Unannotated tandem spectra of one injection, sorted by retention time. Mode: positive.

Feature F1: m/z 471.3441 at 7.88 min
[471.344, 999]
[468.453, 77]
[343.168, 66]
[171.095, 48]
[411.347, 48]
[244.023, 42]
[277.174, 42]
[425.323, 39]
[147.118, 37]
[279.205, 37]
[339.966, 37]
[341.369, 37]
[450.462, 37]
[247.244, 33]
[464.862, 31]
[469.422, 31]
[465.895, 29]
[464.836, 25]

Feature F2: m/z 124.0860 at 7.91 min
[124.086, 999]
[83.067, 75]

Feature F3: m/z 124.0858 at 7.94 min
[124.085, 999]
[83.056, 80]
[108.063, 77]
[84.955, 45]

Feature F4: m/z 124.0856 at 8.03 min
[124.084, 999]
[83.061, 79]
[115.962, 72]

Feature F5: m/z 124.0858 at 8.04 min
[124.087, 999]
[81.069, 46]
[83.060, 46]

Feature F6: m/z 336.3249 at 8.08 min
[336.326, 999]
[164.108, 18]
[199.146, 17]
[334.280, 13]
[318.315, 12]
[80.029, 12]
[237.257, 11]
[81.072, 11]
[310.306, 10]
[208.215, 10]
[82.063, 10]
[196.072, 10]
[100.077, 9]
[276.151, 9]
[315.290, 9]
[317.147, 9]
[117.958, 8]
[111.107, 7]

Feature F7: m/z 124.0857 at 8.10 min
[124.086, 999]
[83.060, 59]
[121.965, 59]

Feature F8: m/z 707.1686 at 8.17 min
[707.165, 999]
[356.070, 126]
[371.105, 110]
[373.093, 109]
[357.068, 99]
[300.062, 95]
[431.083, 87]
[299.062, 85]
[223.065, 83]
[225.046, 67]
[227.040, 63]
[372.101, 62]
[361.029, 60]
[355.070, 59]
[374.093, 56]
[297.080, 55]
[705.535, 54]
[704.628, 51]

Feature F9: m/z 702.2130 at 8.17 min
[355.069, 999]
[299.059, 781]
[371.100, 736]
[225.041, 716]
[285.012, 580]
[223.062, 519]
[356.074, 428]
[359.030, 399]
[167.056, 340]
[429.084, 292]
[445.122, 276]
[300.066, 251]
[209.015, 245]
[226.041, 238]
[373.093, 227]
[281.051, 220]
[268.977, 204]
[297.082, 204]

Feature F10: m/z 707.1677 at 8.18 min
[707.168, 999]
[373.101, 227]
[430.092, 135]
[299.065, 124]
[431.089, 114]
[184.074, 110]
[372.097, 104]
[225.038, 91]
[356.068, 90]
[428.289, 86]
[371.102, 82]
[301.059, 80]
[224.068, 79]
[300.063, 72]
[268.976, 69]
[374.082, 69]
[355.066, 68]
[705.563, 68]

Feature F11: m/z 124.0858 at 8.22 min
[124.088, 999]
[124.041, 140]
[123.964, 120]
[123.084, 84]

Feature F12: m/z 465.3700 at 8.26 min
[465.373, 999]
[146.064, 161]
[223.064, 154]
[147.126, 120]
[199.131, 109]
[126.020, 105]
[144.042, 101]
[451.378, 86]
[324.264, 83]
[189.124, 79]
[309.231, 79]
[356.263, 79]
[462.473, 79]
[131.088, 71]
[325.258, 68]
[445.363, 68]
[99.042, 56]
[463.439, 53]

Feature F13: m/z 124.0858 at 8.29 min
[124.086, 999]
[84.046, 100]
[96.041, 94]
[106.073, 77]
[107.058, 69]
[83.058, 52]

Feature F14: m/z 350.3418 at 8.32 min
[350.342, 999]
[83.091, 215]
[97.097, 162]
[109.101, 137]
[123.039, 122]
[261.224, 113]
[138.089, 108]
[195.098, 88]
[219.092, 88]
[305.132, 73]

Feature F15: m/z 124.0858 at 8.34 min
[124.085, 999]
[83.065, 87]

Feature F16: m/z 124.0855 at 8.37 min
[124.085, 999]
[84.045, 71]
[83.059, 51]
[95.046, 33]

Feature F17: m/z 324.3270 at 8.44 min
[324.325, 999]
[150.115, 138]
[133.074, 131]
[296.338, 111]
[84.080, 100]
[265.252, 88]
[322.184, 81]
[281.308, 58]
[254.285, 54]
[304.904, 46]

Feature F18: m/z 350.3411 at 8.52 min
[350.344, 999]
[241.145, 123]
[136.076, 88]
[331.306, 85]
[333.340, 85]
[84.079, 77]
[266.284, 69]
[332.331, 69]
[125.061, 65]
[121.095, 50]
[208.186, 50]

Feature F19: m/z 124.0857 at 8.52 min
[124.085, 999]
[124.037, 143]
[123.089, 39]
[123.962, 37]

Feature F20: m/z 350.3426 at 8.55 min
[350.341, 999]
[332.331, 42]
[100.076, 40]
[322.342, 39]
[229.133, 36]
[348.318, 33]
[86.099, 31]
[99.080, 28]
[152.094, 27]
[109.090, 26]
[108.077, 24]
[189.059, 24]
[107.085, 22]
[94.064, 21]
[167.079, 20]
[190.075, 19]
[171.090, 17]
[210.224, 17]

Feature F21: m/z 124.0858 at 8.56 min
[124.088, 999]
[83.059, 121]
[84.045, 47]
[107.059, 45]
[106.062, 41]

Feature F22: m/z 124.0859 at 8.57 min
[124.085, 999]
[82.067, 54]

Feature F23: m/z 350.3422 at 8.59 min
[95.089, 999]
[81.069, 870]
[96.083, 870]
[93.072, 838]
[109.101, 838]
[266.282, 838]
[181.091, 806]
[122.107, 741]
[165.163, 741]
[196.202, 741]
[156.138, 612]
[322.346, 548]
[330.316, 548]
[88.072, 515]
[234.078, 451]
[280.318, 451]

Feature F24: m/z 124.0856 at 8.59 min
[124.086, 999]
[84.062, 37]
[97.071, 36]
[83.056, 19]

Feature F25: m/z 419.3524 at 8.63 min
[153.055, 999]
[125.056, 238]
[191.133, 85]
[265.253, 79]
[153.013, 76]
[271.101, 68]
[183.099, 62]
[143.066, 59]
[416.383, 59]
[153.033, 56]
[268.333, 56]
[141.056, 53]
[417.134, 47]

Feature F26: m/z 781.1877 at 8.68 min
[781.188, 999]
[371.100, 345]
[372.100, 283]
[299.065, 282]
[356.066, 270]
[355.068, 255]
[357.071, 249]
[300.065, 213]
[223.064, 168]
[373.098, 168]
[285.006, 142]
[286.019, 140]
[431.094, 130]
[447.123, 116]
[297.082, 115]
[224.064, 105]
[225.044, 100]
[445.122, 98]

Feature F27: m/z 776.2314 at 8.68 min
[299.062, 999]
[371.102, 755]
[225.041, 605]
[355.072, 488]
[223.064, 480]
[285.010, 415]
[297.084, 391]
[372.098, 320]
[445.119, 290]
[429.082, 275]
[267.000, 269]
[300.062, 246]
[283.029, 228]
[359.032, 225]
[373.100, 193]
[446.122, 183]
[301.059, 150]
[226.040, 143]

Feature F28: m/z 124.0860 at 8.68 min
[124.086, 999]
[108.041, 73]

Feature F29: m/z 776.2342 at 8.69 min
[371.106, 999]
[225.043, 853]
[299.059, 849]
[285.009, 495]
[355.074, 447]
[445.116, 407]
[268.982, 226]
[207.032, 225]
[149.042, 200]
[223.059, 200]
[297.081, 194]
[267.005, 183]
[300.063, 181]
[224.065, 171]
[167.057, 158]
[372.108, 158]
[281.050, 156]
[446.120, 154]

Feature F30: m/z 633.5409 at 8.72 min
[633.546, 999]
[631.537, 135]
[630.598, 91]
[631.607, 69]
[631.487, 46]
[163.145, 39]
[123.010, 38]
[427.390, 37]
[323.247, 35]
[313.164, 32]
[310.044, 31]
[321.236, 28]
[630.481, 27]
[101.069, 24]
[182.091, 24]
[611.943, 24]
[630.706, 24]
[110.094, 22]

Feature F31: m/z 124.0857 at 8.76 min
[124.085, 999]
[107.057, 52]
[83.056, 25]

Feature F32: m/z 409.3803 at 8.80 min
[409.383, 999]
[163.143, 316]
[187.149, 311]
[137.131, 281]
[285.254, 251]
[353.318, 246]
[189.064, 211]
[107.083, 206]
[271.246, 206]
[131.082, 201]
[115.051, 181]
[177.162, 176]
[153.123, 156]
[189.160, 156]
[93.066, 151]
[144.086, 151]
[253.200, 151]
[347.248, 141]

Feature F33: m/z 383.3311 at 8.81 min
[97.067, 999]
[247.251, 863]
[109.063, 749]
[210.159, 749]
[157.099, 681]
[215.176, 681]
[248.250, 659]
[160.115, 613]
[162.096, 590]
[170.149, 590]
[119.080, 568]
[150.137, 568]
[213.140, 568]
[133.067, 545]
[207.212, 522]
[301.202, 500]
[257.192, 477]
[381.317, 477]

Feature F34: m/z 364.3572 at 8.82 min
[364.360, 999]
[338.373, 130]
[81.064, 85]
[82.065, 85]
[277.180, 79]
[110.096, 73]
[306.158, 66]
[336.360, 63]
[291.054, 60]
[278.114, 41]

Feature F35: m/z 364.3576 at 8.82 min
[364.358, 999]
[100.076, 268]
[109.095, 113]
[224.235, 103]
[309.152, 100]
[194.189, 90]
[336.339, 90]
[111.115, 87]
[97.078, 71]
[140.147, 68]
[201.083, 68]
[236.242, 68]
[266.281, 68]
[122.093, 64]
[351.357, 64]

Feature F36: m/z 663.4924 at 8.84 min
[663.495, 999]
[421.272, 135]
[576.453, 91]
[577.461, 79]
[645.481, 64]
[334.229, 52]
[422.271, 42]
[403.252, 42]
[601.483, 29]
[128.029, 28]
[359.263, 24]
[660.539, 24]
[660.609, 24]
[436.277, 23]
[496.423, 21]
[177.088, 20]
[316.216, 20]
[464.355, 20]

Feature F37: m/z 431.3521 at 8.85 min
[165.091, 999]
[167.069, 924]
[429.372, 659]
[431.354, 572]
[151.074, 340]
[163.113, 214]
[191.106, 180]
[205.124, 161]
[168.075, 146]
[137.059, 145]
[289.215, 140]
[189.097, 125]
[233.152, 122]
[177.088, 117]
[165.059, 112]
[138.057, 110]
[149.098, 110]
[179.075, 106]

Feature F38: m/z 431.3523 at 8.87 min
[165.089, 999]
[167.068, 828]
[429.374, 639]
[151.074, 526]
[207.100, 373]
[177.091, 284]
[413.342, 242]
[205.125, 192]
[191.106, 187]
[235.129, 176]
[119.082, 171]
[149.099, 160]
[139.074, 158]
[193.085, 152]
[177.056, 147]
[109.097, 145]
[85.101, 137]
[172.085, 137]

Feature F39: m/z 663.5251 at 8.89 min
[663.531, 999]
[463.352, 145]
[576.458, 97]
[378.322, 67]
[661.512, 58]
[303.166, 51]
[464.352, 46]
[110.100, 43]
[117.037, 39]
[293.213, 39]
[121.103, 38]
[157.098, 38]
[266.294, 38]
[224.130, 36]
[336.297, 36]
[380.335, 36]
[128.030, 35]
[660.543, 35]

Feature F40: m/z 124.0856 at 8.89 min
[124.086, 999]
[83.060, 25]
[84.043, 22]
[109.055, 21]

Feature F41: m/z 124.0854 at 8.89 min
[124.085, 999]
[83.060, 22]
[84.065, 22]

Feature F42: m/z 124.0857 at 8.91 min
[124.085, 999]
[83.059, 83]
[107.059, 36]
[80.049, 33]

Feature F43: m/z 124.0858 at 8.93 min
[124.086, 999]
[83.059, 148]
[84.052, 40]
[107.060, 25]

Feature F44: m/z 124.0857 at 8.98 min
[124.086, 999]
[123.089, 216]
[124.035, 100]
[123.967, 72]
[123.050, 37]

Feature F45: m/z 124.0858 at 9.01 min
[124.086, 999]
[83.060, 49]
[82.935, 38]

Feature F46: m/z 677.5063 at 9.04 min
[677.509, 999]
[435.277, 151]
[590.477, 94]
[436.283, 68]
[348.251, 50]
[659.496, 39]
[591.486, 34]
[128.032, 31]
[675.593, 31]
[479.339, 24]
[674.540, 22]
[572.484, 21]
[675.512, 21]
[262.254, 20]
[615.512, 19]
[437.296, 18]
[544.470, 16]
[397.358, 15]

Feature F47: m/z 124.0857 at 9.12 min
[124.086, 999]
[83.058, 115]
[98.061, 52]
[121.074, 51]
[106.061, 30]

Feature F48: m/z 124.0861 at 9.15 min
[124.086, 999]
[83.056, 40]

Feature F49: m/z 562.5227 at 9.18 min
[264.268, 999]
[544.511, 210]
[265.272, 207]
[282.277, 158]
[252.267, 129]
[526.505, 83]
[545.509, 57]
[247.242, 43]
[264.230, 33]
[211.203, 32]
[560.383, 31]
[81.070, 30]
[560.437, 30]
[300.285, 28]
[109.106, 25]
[123.117, 25]
[559.517, 24]
[115.050, 23]

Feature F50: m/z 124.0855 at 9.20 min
[124.086, 999]
[123.090, 136]
[124.041, 52]
[124.029, 33]

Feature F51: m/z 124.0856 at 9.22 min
[124.085, 999]
[84.045, 56]
[108.061, 39]

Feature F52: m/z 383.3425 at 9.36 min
[383.343, 999]
[171.094, 202]
[172.094, 124]
[158.080, 70]
[168.070, 70]
[270.212, 49]
[381.360, 49]
[211.096, 47]
[123.042, 43]
[309.170, 39]
[213.141, 37]
[381.341, 37]
[166.050, 31]
[151.036, 27]
[381.150, 27]

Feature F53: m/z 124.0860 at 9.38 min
[124.085, 999]
[107.072, 57]
[83.059, 53]
[84.037, 53]
[107.055, 36]

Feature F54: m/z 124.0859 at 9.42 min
[124.087, 999]
[123.091, 112]
[123.957, 54]
[124.038, 44]

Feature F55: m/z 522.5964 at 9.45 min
[522.598, 999]
[520.413, 100]
[508.510, 29]
[270.317, 28]
[520.530, 16]
[177.107, 15]
[298.354, 14]
[509.523, 12]
[520.464, 12]
[138.130, 12]
[519.481, 11]
[85.098, 10]
[375.247, 9]
[284.296, 9]
[520.292, 8]
[507.459, 7]
[296.342, 7]
[296.299, 7]

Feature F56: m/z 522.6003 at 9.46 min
[522.598, 999]
[520.414, 130]
[270.315, 52]
[298.345, 36]
[299.353, 14]
[145.101, 11]
[520.530, 11]
[297.157, 10]
[519.520, 9]
[519.389, 8]
[270.285, 8]
[509.511, 8]
[508.506, 8]
[177.167, 8]
[265.149, 7]
[285.230, 7]
[187.143, 7]
[430.063, 7]

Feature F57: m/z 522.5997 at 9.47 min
[522.599, 999]
[520.416, 216]
[270.321, 35]
[519.530, 19]
[520.514, 16]
[298.355, 16]
[107.048, 9]
[95.088, 9]
[120.035, 9]
[222.224, 8]
[306.154, 8]
[328.298, 8]
[373.051, 8]
[508.507, 8]
[202.100, 7]
[295.156, 7]
[215.190, 7]
[387.376, 7]

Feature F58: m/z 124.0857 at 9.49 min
[124.085, 999]
[84.043, 111]
[83.058, 105]
[107.059, 81]

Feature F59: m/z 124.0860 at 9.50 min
[124.086, 999]
[123.963, 130]
[123.091, 128]
[124.035, 41]

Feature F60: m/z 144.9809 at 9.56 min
[121.964, 999]
[131.959, 227]
[144.982, 110]
[123.968, 75]

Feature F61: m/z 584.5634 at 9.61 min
[566.554, 999]
[584.562, 988]
[567.555, 391]
[548.543, 295]
[280.300, 176]
[298.310, 160]
[549.546, 106]
[316.319, 66]
[268.261, 58]
[568.556, 58]
[299.313, 51]
[581.585, 49]
[582.490, 45]
[582.580, 39]
[340.322, 36]
[121.097, 27]
[226.250, 25]
[268.300, 25]

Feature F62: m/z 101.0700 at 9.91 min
[101.071, 999]
[82.936, 62]

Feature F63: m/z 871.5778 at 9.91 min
[871.575, 999]
[593.272, 817]
[533.255, 683]
[592.270, 463]
[459.216, 286]
[460.228, 286]
[505.225, 223]
[461.236, 187]
[534.260, 179]
[445.208, 174]
[594.292, 155]
[431.189, 128]
[432.194, 120]
[492.248, 117]
[447.206, 107]
[417.203, 97]
[477.265, 92]
[489.229, 85]

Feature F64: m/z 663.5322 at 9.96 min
[663.534, 999]
[463.350, 430]
[464.360, 194]
[264.267, 96]
[465.367, 71]
[386.304, 57]
[380.335, 47]
[119.087, 43]
[254.205, 39]
[109.099, 37]
[196.100, 37]
[303.276, 37]
[541.276, 32]
[644.491, 32]
[232.174, 29]
[459.336, 29]
[661.338, 26]
[522.605, 25]

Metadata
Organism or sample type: Homo sapiens
Instrument: maXis
Clinical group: healthy
Method: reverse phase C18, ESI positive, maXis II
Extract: methanol-water (1:1)
Material: feces
Data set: twin study
